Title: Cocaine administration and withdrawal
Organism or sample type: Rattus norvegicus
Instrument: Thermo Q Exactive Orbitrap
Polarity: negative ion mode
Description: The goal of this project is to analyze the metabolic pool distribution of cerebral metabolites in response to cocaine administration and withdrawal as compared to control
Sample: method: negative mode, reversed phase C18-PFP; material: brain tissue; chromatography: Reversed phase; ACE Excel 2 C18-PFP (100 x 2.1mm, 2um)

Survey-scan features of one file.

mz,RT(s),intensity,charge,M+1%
350.1,172,2.0e4,1,19
786.4,172,1.2e4,-,-
899.9,172,1.1e4,-,-
300.3,172,1.1e4,1,24
282.1,172,9.7e3,-,-
358.2,172,5.6e3,-,-
441.2,172,3.2e4,1,26
548.8,172,1.9e4,-,-
388.1,172,1.7e4,1,31
185.1,172,1.0e4,-,-
660.1,172,1.0e4,1,68
636.1,172,1.0e4,-,-
543.2,172,9.5e3,-,-
318.1,172,9.5e3,-,-
267.3,172,9.4e3,-,-
295.8,172,9.3e3,-,-
332.1,172,9.0e3,1,34
961.3,172,8.4e3,-,-
496.1,172,7.8e3,-,-
874.8,172,7.1e3,-,-
238.1,172,7.0e3,-,-
544.2,172,6.8e3,-,-
497.0,172,6.2e3,-,-
980.5,172,5.9e3,-,-
883.4,172,5.8e3,-,-
880.9,172,5.6e3,-,-
343.2,172,5.5e3,-,-
324.2,172,5.4e3,-,-
639.9,173,3.3e4,1,36
330.1,173,2.3e4,1,23
430.2,173,1.7e4,1,18
839.0,173,1.6e4,1,72
183.2,173,1.4e4,-,-
372.1,173,1.4e4,1,31
638.0,173,1.1e4,-,-
857.2,173,9.8e3,1,58
352.3,173,9.6e3,-,-
985.2,173,8.9e3,-,-
624.2,173,8.8e3,-,-
997.7,173,7.7e3,-,-
748.1,173,7.5e3,-,-
498.2,173,7.3e3,1,44
523.2,173,7.3e3,-,-
815.3,173,6.0e3,-,-
761.8,173,5.7e3,-,-
536.3,173,5.6e3,-,-
936.0,173,5.6e3,-,-
435.2,173,5.6e3,-,-
876.4,173,5.5e3,-,-
684.0,173,5.4e3,-,-
952.3,173,5.4e3,-,-
181.1,173,3.1e4,-,-
859.1,173,2.7e4,1,33
841.0,173,2.4e4,1,53
423.1,173,2.1e4,-,-
843.0,173,1.8e4,1,59
657.9,173,1.7e4,1,37
964.2,173,1.5e4,-,-
749.6,173,1.2e4,1,72
691.9,173,1.1e4,-,-
849.8,173,1.1e4,-,-
943.1,173,9.8e3,-,-
664.0,173,9.5e3,-,-
243.7,173,8.0e3,-,-
643.9,173,7.4e3,-,-
519.2,173,7.2e3,-,-
865.0,173,7.2e3,1,67
286.3,173,7.1e3,-,-
384.2,173,7.1e3,1,41
234.0,173,6.6e3,-,-
284.1,173,6.4e3,-,-
954.7,173,6.1e3,1,59
878.8,173,6.0e3,-,-
477.6,173,6.0e3,-,-
875.5,173,5.9e3,-,-
938.1,173,5.9e3,-,-
452.1,173,5.7e3,-,-
580.0,173,5.7e3,-,-
355.3,173,5.7e3,-,-
203.1,173,5.6e3,-,-
116.1,173,5.6e3,-,-
353.2,173,5.5e3,-,-
428.2,174,3.8e4,1,22
474.3,174,3.5e4,1,43
328.3,174,3.1e4,1,27
319.1,174,2.6e4,1,29
622.1,174,2.4e4,1,47
642.0,174,2.3e4,1,46
517.6,174,2.0e4,-,-
848.2,174,1.1e4,-,-
635.2,174,9.6e3,-,-
439.1,174,8.8e3,-,-
415.1,174,8.3e3,-,-
718.1,174,7.8e3,-,-
634.1,174,7.5e3,-,-
908.1,174,7.4e3,-,-
437.1,174,7.1e3,-,-
460.1,174,6.9e3,-,-
995.3,174,6.9e3,-,-
637.2,174,6.2e3,-,-
851.8,174,5.9e3,-,-
914.4,174,5.7e3,-,-
448.3,174,5.4e3,-,-
756.4,174,5.3e3,-,-
457.2,174,5.3e3,-,-
480.2,174,5.3e3,-,-
302.2,174,3.7e4,1,20
894.1,174,2.0e4,1,54
258.2,174,1.7e4,1,28
438.2,174,1.4e4,-,-
748.8,174,1.4e4,-,-
734.1,174,1.0e4,1,51
894.8,174,1.0e4,1,52
558.0,174,9.8e3,-,-
540.3,174,8.6e3,-,-
966.9,174,7.7e3,-,-
656.1,174,7.4e3,-,-
653.3,174,7.2e3,-,-
897.4,174,6.9e3,-,-
916.9,174,6.6e3,1,62
780.0,174,6.5e3,-,-
877.8,174,6.4e3,-,-
586.2,174,6.0e3,-,-
945.5,174,6.0e3,-,-
803.1,174,5.8e3,-,-
855.1,174,5.8e3,1,67
933.9,174,5.4e3,1,77
583.1,175,2.4e4,1,28
581.1,175,2.4e4,1,25
270.1,175,2.2e4,-,-
899.0,175,2.1e4,-,-
446.0,175,1.9e4,-,-
804.1,175,1.3e4,1,32
958.3,175,1.3e4,-,-
932.3,175,9.9e3,1,72
585.1,175,9.6e3,-,-
758.0,175,9.6e3,-,-
560.0,175,9.6e3,-,-
781.2,175,8.3e3,-,-
663.1,175,8.1e3,-,-
413.4,175,8.0e3,-,-
774.5,175,7.6e3,-,-
322.1,175,6.5e3,-,-
383.1,175,6.1e3,-,-
467.3,175,6.1e3,-,-
573.1,175,6.0e3,-,-
829.0,175,5.7e3,-,-
371.1,175,3.4e4,-,-
922.2,175,1.6e4,-,-
849.1,175,1.5e4,-,-
605.2,175,1.1e4,-,-
920.1,175,9.4e3,-,-
797.1,175,6.1e3,-,-
923.1,175,2.4e4,-,-
628.2,175,8.8e3,1,40
559.3,175,8.3e3,-,-
732.1,176,1.1e4,-,-
988.1,176,6.6e3,-,-
884.4,176,5.8e3,-,-
272.1,176,5.5e3,-,-
630.2,176,5.5e3,-,-
747.2,176,1.6e4,-,-
340.3,176,7.2e3,-,-
193.1,176,6.4e3,-,-
466.0,176,5.9e3,-,-
988.7,176,5.4e3,-,-
745.1,177,3.7e4,1,41
382.0,177,1.6e4,-,-
458.0,177,1.0e4,-,-
761.2,177,6.3e3,-,-
786.0,177,8.7e3,1,53
604.0,177,7.0e3,-,-
764.8,178,1.0e4,1,51
766.9,178,8.2e3,-,-
660.5,178,6.7e3,-,-
603.1,178,5.3e3,-,-
713.4,178,5.6e3,-,-
788.2,178,5.3e3,-,-
777.2,179,3.0e4,1,18
957.9,179,7.5e3,1,69
782.0,179,5.4e3,-,-
820.9,179,5.3e3,-,-
738.0,179,3.7e4,1,24
642.4,179,1.4e4,1,35
735.2,179,1.3e4,-,-
759.2,179,1.0e4,-,-
760.2,179,9.6e3,-,-
758.1,179,9.0e3,-,-
797.2,179,8.2e3,1,32
789.1,179,5.8e3,1,81
775.2,180,2.1e4,1,28
287.1,180,1.9e4,1,21
705.5,180,1.3e4,-,-
271.1,180,1.3e4,-,-
893.2,180,1.1e4,-,-
848.8,180,6.5e3,-,-
773.1,180,3.3e4,1,48
704.9,180,2.8e4,1,30
241.1,180,1.6e4,-,-
772.5,180,1.1e4,-,-
